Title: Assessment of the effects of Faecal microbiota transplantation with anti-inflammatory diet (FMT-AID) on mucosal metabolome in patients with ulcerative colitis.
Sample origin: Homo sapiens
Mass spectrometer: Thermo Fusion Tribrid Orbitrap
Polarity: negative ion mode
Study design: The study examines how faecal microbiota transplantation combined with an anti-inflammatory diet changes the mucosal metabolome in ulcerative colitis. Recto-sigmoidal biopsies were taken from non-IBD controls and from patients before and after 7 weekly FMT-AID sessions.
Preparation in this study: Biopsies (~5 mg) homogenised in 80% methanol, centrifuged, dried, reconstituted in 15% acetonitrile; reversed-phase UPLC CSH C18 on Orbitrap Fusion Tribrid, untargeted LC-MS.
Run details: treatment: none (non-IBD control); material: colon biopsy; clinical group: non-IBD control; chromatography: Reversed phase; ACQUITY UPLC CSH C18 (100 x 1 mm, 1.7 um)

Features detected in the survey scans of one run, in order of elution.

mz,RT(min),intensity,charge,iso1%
446.8211,1.15,4.8e4,-,-
349.0232,1.15,4.1e4,-,-
389.9543,1.15,3.9e4,-,-
544.9261,1.15,3.6e4,-,-
199.0067,1.15,3.3e4,-,-
308.9790,1.15,3.2e4,-,-
456.9259,1.15,3.0e4,-,-
133.0189,1.15,2.9e4,-,-
615.9772,1.18,2.1e5,-,-
582.0758,1.18,2.1e5,-,-
434.0648,1.18,1.9e5,-,-
276.9292,1.18,1.7e5,-,-
160.9411,1.18,1.3e5,-,-
197.8948,1.18,1.3e5,-,-
522.0545,1.18,1.1e5,-,-
456.0675,1.18,9.9e4,-,-
209.8086,1.18,9.3e4,-,-
321.8092,1.18,9.0e4,-,-
159.9654,1.18,8.7e4,-,-
207.8116,1.18,8.2e4,-,-
259.0310,1.18,7.6e4,-,-
680.0535,1.18,7.4e4,-,-
713.9547,1.18,7.0e4,-,-
539.9816,1.18,6.4e4,-,-
637.9588,1.18,5.7e4,-,-
448.0873,1.18,5.6e4,-,-
396.8884,1.18,5.4e4,-,-
318.7049,1.18,4.8e4,-,-
442.0042,1.18,4.7e4,-,-
404.0280,1.18,4.2e4,-,-
211.8056,1.18,4.1e4,-,-
110.9758,1.18,4.0e4,-,-
491.0586,1.18,3.8e4,-,-
306.9400,1.18,3.8e4,-,-
178.8843,1.18,3.6e4,-,-
194.9537,1.18,3.4e4,-,-
138.8901,1.18,2.8e4,-,-
429.0215,1.21,2.8e5,-,-
148.0438,1.21,1.6e5,-,-
319.0442,1.21,5.8e4,-,-
460.0358,1.21,5.6e4,-,-
286.8441,1.21,5.0e4,-,-
261.0093,1.21,3.6e4,-,-
198.8934,1.21,3.3e4,-,-
288.8393,1.21,2.9e4,-,-
287.9586,1.24,2.1e5,-,-
306.0650,1.24,8.0e4,-,-
213.8894,1.27,2.4e5,-,-
161.0264,1.27,2.3e5,-,-
697.9865,1.27,2.0e5,-,-
243.9685,1.27,1.6e5,-,-
629.1303,1.27,1.6e5,-,-
132.9003,1.27,1.4e5,-,-
208.9835,1.27,1.4e5,-,-
126.9982,1.27,1.3e5,-,-
498.1048,1.27,1.0e5,-,-
133.0506,1.27,8.9e4,-,-
307.0485,1.27,8.6e4,-,-
194.9874,1.27,8.2e4,-,-
727.1077,1.27,7.1e4,-,-
146.9831,1.27,6.9e4,-,-
719.9690,1.27,6.7e4,-,-
275.8900,1.27,6.3e4,-,-
305.0332,1.27,6.1e4,-,-
292.9647,1.27,5.9e4,-,-
596.1185,1.27,5.1e4,-,-
306.0907,1.27,5.0e4,-,-
160.0300,1.27,5.0e4,-,-
201.0171,1.27,4.2e4,-,-
134.8970,1.27,4.1e4,-,-
231.0165,1.27,3.6e4,-,-
283.8352,1.27,3.5e4,-,-
477.0426,1.27,3.1e4,-,-
476.0758,1.30,3.1e5,1,16
613.1621,1.30,2.8e5,1,27
536.0973,1.30,2.5e5,1,19
524.0137,1.30,2.4e5,-,-
215.8865,1.30,1.8e5,-,-
621.9910,1.30,1.7e5,-,-
338.0674,1.30,1.7e5,-,-
307.0756,1.30,1.7e5,-,-
711.1396,1.30,1.6e5,-,-
664.0852,1.30,1.6e5,-,-
272.0895,1.30,1.5e5,-,-
197.8026,1.30,1.4e5,-,-
114.0245,1.30,1.4e5,-,-
542.0110,1.30,9.8e4,-,-
762.0628,1.30,8.3e4,-,-
325.9917,1.30,7.7e4,-,-
607.1349,1.30,7.0e4,-,-
197.8002,1.30,6.6e4,-,-
554.9432,1.30,6.6e4,-,-
503.9802,1.30,6.3e4,-,-
809.1170,1.30,5.8e4,-,-
702.0412,1.30,5.0e4,-,-
288.0667,1.30,4.8e4,-,-
76.5190,1.30,4.1e4,-,-
538.1125,1.30,4.0e4,-,-
96.9728,1.30,3.3e4,-,-
490.0465,1.30,2.5e4,-,-
406.0029,1.33,2.2e5,-,-
96.9713,1.33,1.4e5,-,-
388.0596,1.33,1.0e5,-,-
199.7985,1.33,7.2e4,-,-
194.9012,1.33,6.8e4,-,-
552.1286,1.33,4.0e4,-,-
588.0897,1.33,3.0e4,-,-
626.0462,1.33,2.4e4,-,-
362.9759,1.36,7.8e4,-,-
492.9430,1.36,5.9e4,-,-
653.1419,1.36,4.4e4,-,-
328.0592,1.38,2.4e5,-,-
358.9486,1.38,1.5e5,-,-
474.1061,1.38,1.0e5,-,-
377.0595,1.38,4.6e4,-,-
359.0490,1.38,4.5e4,-,-
172.8449,1.38,3.8e4,-,-
364.0363,1.38,3.5e4,-,-
430.9423,1.38,3.2e4,-,-
268.8708,1.38,2.9e4,-,-
459.0686,1.38,2.8e4,-,-
82.9718,1.41,2.8e5,-,-
176.8367,1.41,2.6e5,-,-
221.8347,1.41,2.2e5,-,-
378.9823,1.41,1.8e5,-,-
427.0519,1.41,1.5e5,-,-
199.7990,1.41,1.4e5,-,-
173.8428,1.41,1.1e5,-,-
175.8398,1.41,7.8e4,-,-
316.7079,1.41,6.5e4,-,-
606.0881,1.41,5.8e4,-,-
286.9805,1.41,5.7e4,-,-
197.0322,1.41,5.7e4,-,-
356.9904,1.41,5.0e4,-,-
397.0408,1.41,4.8e4,-,-
445.8889,1.41,4.8e4,-,-
314.7107,1.41,4.6e4,-,-
170.8481,1.41,4.3e4,-,-
264.9893,1.41,3.8e4,-,-
195.8012,1.41,3.7e4,-,-
168.0183,1.41,3.7e4,-,-
430.0250,1.41,3.1e4,-,-
138.9802,1.41,3.0e4,-,-
190.8619,1.41,3.0e4,-,-
98.0246,1.41,2.8e4,-,-
367.0306,1.44,1.9e5,-,-
199.8001,1.44,1.6e5,-,-
341.0052,1.44,1.6e5,-,-
164.8392,1.44,1.5e5,-,-
223.8317,1.44,1.3e5,-,-
116.9514,1.44,1.2e5,-,-
294.9997,1.44,1.1e5,-,-
266.9469,1.44,1.1e5,-,-
188.8663,1.44,9.5e4,-,-
222.8424,1.44,8.0e4,-,-
335.0502,1.44,7.5e4,-,-
337.0201,1.44,6.8e4,-,-
113.0245,1.44,6.2e4,-,-
328.9381,1.44,6.2e4,-,-
167.0119,1.44,5.8e4,-,-
298.9112,1.44,5.5e4,-,-
195.8036,1.44,5.5e4,-,-
224.8397,1.44,5.4e4,-,-
348.9715,1.44,5.3e4,-,-
288.9501,1.44,5.2e4,-,-
224.8429,1.44,5.1e4,-,-
224.9801,1.44,4.7e4,-,-
274.8877,1.44,4.0e4,-,-
421.8618,1.44,3.8e4,-,-
419.8650,1.44,3.6e4,-,-
301.0446,1.44,3.4e4,-,-
206.8703,1.44,3.3e4,-,-
202.9979,1.44,3.1e4,-,-
383.8883,1.44,2.8e4,-,-
316.9379,1.44,2.7e4,-,-
216.8990,1.44,2.5e4,-,-
178.8340,1.44,2.4e4,-,-
298.9273,1.47,2.6e5,1,10
156.9253,1.47,2.5e5,-,-
195.8075,1.47,2.5e5,-,-
316.9818,1.47,2.4e5,-,-
369.0003,1.47,2.1e5,-,-
318.9609,1.47,1.9e5,-,-
608.1520,1.47,9.9e4,-,-
200.9332,1.47,9.5e4,-,-
546.0659,1.47,8.9e4,-,-
286.9712,1.47,8.6e4,-,-
268.9165,1.47,8.1e4,-,-
318.9788,1.47,7.7e4,-,-
310.9945,1.47,7.5e4,-,-
249.0555,1.47,5.7e4,-,-
250.9732,1.47,5.2e4,-,-
500.0591,1.47,4.6e4,-,-
124.9914,1.47,3.9e4,-,-
266.9893,1.47,3.4e4,-,-
420.0092,1.47,3.2e4,-,-
288.9682,1.47,3.0e4,-,-
303.8171,1.47,2.9e4,-,-
170.9022,1.47,2.7e4,-,-
399.9754,1.47,2.7e4,-,-
168.0431,1.47,2.5e4,-,-
233.0084,1.50,1.9e5,-,-
180.9000,1.50,1.5e5,-,-
280.9839,1.50,1.3e5,-,-
243.0279,1.50,1.3e5,-,-
138.9333,1.50,1.2e5,-,-
226.9498,1.50,7.0e4,-,-
428.0391,1.50,6.2e4,-,-
361.8410,1.50,5.4e4,-,-
136.9176,1.50,5.2e4,-,-
399.0473,1.50,4.9e4,-,-
352.9678,1.50,4.3e4,-,-
199.0064,1.50,4.2e4,-,-
132.0303,1.50,4.1e4,-,-
197.7953,1.50,4.0e4,-,-
287.8901,1.50,3.6e4,-,-
312.9495,1.50,3.5e4,-,-
362.9875,1.50,3.5e4,-,-
420.9929,1.50,3.4e4,-,-
382.0324,1.50,3.1e4,-,-
218.0354,1.50,2.9e4,-,-
234.9568,1.53,3.0e5,-,-
152.9959,1.53,2.6e5,-,-
92.0254,1.53,1.5e5,-,-
217.0136,1.53,1.2e5,-,-
258.9576,1.53,1.1e5,-,-
323.8669,1.53,9.6e4,-,-
181.0368,1.53,8.3e4,-,-
151.0262,1.53,5.6e4,-,-
359.8437,1.53,5.5e4,-,-
358.0088,1.53,5.4e4,-,-
325.8638,1.53,5.4e4,-,-
386.0872,1.53,5.2e4,-,-
192.9902,1.53,5.1e4,-,-
198.9958,1.53,5.0e4,-,-
295.8735,1.53,5.0e4,-,-
302.9658,1.53,4.9e4,-,-
247.0243,1.53,4.8e4,-,-
118.9485,1.53,4.4e4,-,-
297.8705,1.53,4.3e4,-,-
305.9023,1.53,4.2e4,-,-
172.0049,1.53,3.9e4,-,-
226.8401,1.53,3.5e4,-,-
230.9444,1.53,3.4e4,-,-
466.0156,1.53,3.3e4,-,-
348.9260,1.53,3.2e4,-,-
140.9304,1.53,3.0e4,-,-
336.0612,1.53,2.8e4,-,-
210.9108,1.53,2.6e4,-,-
298.9636,1.53,2.4e4,-,-
216.9194,1.53,2.3e4,-,-
152.0024,1.53,2.2e4,-,-
336.0266,1.53,1.9e4,-,-
197.8027,1.56,3.0e5,-,-
195.8063,1.56,2.3e5,-,-
185.0222,1.56,2.1e5,-,-
135.0282,1.56,1.6e5,-,-
135.0333,1.56,1.2e5,-,-
161.8423,1.56,6.0e4,-,-
200.0404,1.56,4.4e4,-,-
146.9619,1.56,4.1e4,-,-
159.8452,1.56,3.8e4,-,-
80.9167,1.56,3.5e4,-,-
273.8243,1.56,3.4e4,-,-
271.8275,1.56,3.0e4,-,-
172.8712,1.56,2.7e4,-,-
217.0830,1.56,2.6e4,-,-
318.9974,1.56,2.5e4,-,-
228.9469,1.56,2.4e4,-,-
235.8503,1.56,2.4e4,-,-
170.9411,1.56,2.3e4,-,-
195.8166,1.59,2.8e5,-,-
286.9259,1.59,1.6e5,-,-
135.0346,1.59,1.5e5,-,-
288.9229,1.59,1.5e5,-,-
197.8150,1.59,1.4e5,-,-
166.8355,1.59,1.3e5,-,-
158.8468,1.59,7.4e4,-,-
250.9489,1.59,7.4e4,-,-
168.9439,1.59,7.2e4,-,-
168.8320,1.59,7.1e4,-,-
135.0354,1.59,6.7e4,-,-
96.9222,1.59,6.4e4,-,-
144.8697,1.59,6.0e4,-,-
256.9968,1.59,5.8e4,-,-
146.8668,1.59,5.1e4,-,-
252.9461,1.59,4.9e4,-,-
197.8188,1.59,4.5e4,-,-
290.9199,1.59,4.4e4,-,-
421.0064,1.59,3.0e4,-,-
213.0171,1.59,2.9e4,-,-
114.0197,1.59,2.6e4,-,-
314.9194,1.59,2.3e4,-,-
193.0355,1.59,2.0e4,-,-
192.8592,1.59,1.8e4,-,-
197.8123,1.62,2.6e5,-,-
199.8089,1.62,1.4e5,-,-
199.8117,1.62,5.9e4,-,-
197.8197,1.62,3.8e4,-,-
347.0537,1.62,3.7e4,-,-
195.8234,1.62,3.4e4,-,-
154.9189,1.62,3.2e4,-,-
195.8270,1.62,2.4e4,-,-
150.8896,1.62,2.4e4,-,-
153.8707,1.62,2.3e4,-,-
359.8801,1.62,2.3e4,-,-
180.8595,1.62,2.2e4,-,-
213.8716,1.62,1.9e4,-,-
166.8349,1.65,1.3e5,-,-
154.8986,1.65,1.2e5,-,-
156.8956,1.65,7.7e4,-,-
212.8869,1.65,4.7e4,-,-
211.8743,1.65,3.9e4,-,-
152.8837,1.65,3.9e4,-,-
108.9020,1.65,3.7e4,-,-
78.9188,1.65,3.1e4,-,-
177.8369,1.65,2.4e4,-,-
153.8714,1.65,2.2e4,-,-
190.8624,1.65,2.1e4,-,-
145.0619,1.65,1.7e4,-,-
195.8173,1.68,2.9e5,-,-
404.0154,1.68,1.6e5,1,13
195.8190,1.68,1.1e5,-,-
243.7556,1.68,9.5e4,-,-
310.1028,1.68,7.8e4,-,-
150.8869,1.68,4.0e4,-,-
231.9996,1.68,3.6e4,-,-
214.8843,1.68,3.5e4,-,-
176.8844,1.68,3.4e4,-,-
211.0491,1.68,3.2e4,-,-
245.7528,1.68,3.0e4,-,-
262.7648,1.68,2.8e4,-,-
260.7678,1.68,2.7e4,-,-
508.8956,1.68,2.6e4,-,-
110.8990,1.68,2.1e4,-,-
197.7914,1.68,2.1e4,-,-
361.8775,1.68,1.8e4,-,-
184.0382,1.68,1.7e4,-,-
133.0507,1.68,1.4e4,-,-
347.0599,1.71,2.5e5,1,11
415.6480,1.71,1.5e5,-,-
241.7583,1.71,1.4e5,-,-
613.1417,1.71,6.1e4,-,-
173.4677,1.71,5.6e4,-,-
138.9209,1.71,3.7e4,-,-
380.9882,1.71,3.4e4,-,-
506.8987,1.71,3.0e4,-,-
470.9215,1.71,2.3e4,-,-
258.9940,1.71,1.9e4,-,-
221.8256,1.71,1.8e4,-,-
112.0153,1.71,1.6e4,-,-
475.9264,1.71,1.6e4,-,-
346.0669,1.71,1.5e4,-,-
413.6509,1.74,2.5e5,-,-
411.6539,1.74,2.3e5,-,-
441.6823,1.74,1.8e5,-,-
439.6853,1.74,1.5e5,-,-
443.6793,1.74,1.1e5,-,-
409.6569,1.74,9.1e4,-,-
297.7338,1.74,8.5e4,-,-
239.7607,1.74,7.8e4,-,-
295.7368,1.74,7.3e4,-,-
437.6883,1.74,7.2e4,-,-
195.8210,1.74,6.2e4,-,-
417.6450,1.74,6.1e4,-,-
445.6765,1.74,4.3e4,-,-
299.7310,1.74,4.2e4,-,-
118.9326,1.74,3.2e4,-,-
300.0403,1.74,3.1e4,-,-
273.9668,1.74,2.3e4,-,-
348.0477,1.74,2.2e4,-,-
254.8540,1.74,2.1e4,-,-
290.0887,1.77,2.3e5,1,12
164.0121,1.77,9.9e4,-,-
105.0193,1.77,6.3e4,-,-
166.0091,1.77,3.7e4,-,-
279.9086,1.77,1.9e4,-,-
223.9012,1.77,1.5e4,-,-
163.8469,1.80,1.9e5,-,-
161.8499,1.80,1.9e5,-,-
179.8420,1.80,1.7e5,-,-
174.8873,1.80,1.1e5,-,-
159.8601,1.80,9.6e4,-,-
164.9273,1.80,7.9e4,-,-
211.8311,1.80,7.6e4,-,-
241.7936,1.80,7.2e4,-,-
279.7677,1.80,6.7e4,-,-
445.9821,1.80,6.1e4,-,-
124.8913,1.80,5.1e4,-,-
219.8629,1.80,5.1e4,-,-
216.8541,1.80,4.7e4,-,-
165.8440,1.80,4.6e4,-,-
181.9175,1.80,3.1e4,-,-
128.8814,1.80,3.0e4,-,-
127.8736,1.80,2.8e4,-,-
475.0997,1.80,2.1e4,-,-
227.9053,1.80,2.1e4,-,-
103.0037,1.80,2.0e4,-,-
201.8705,1.80,2.0e4,-,-
281.7645,1.80,1.9e4,-,-
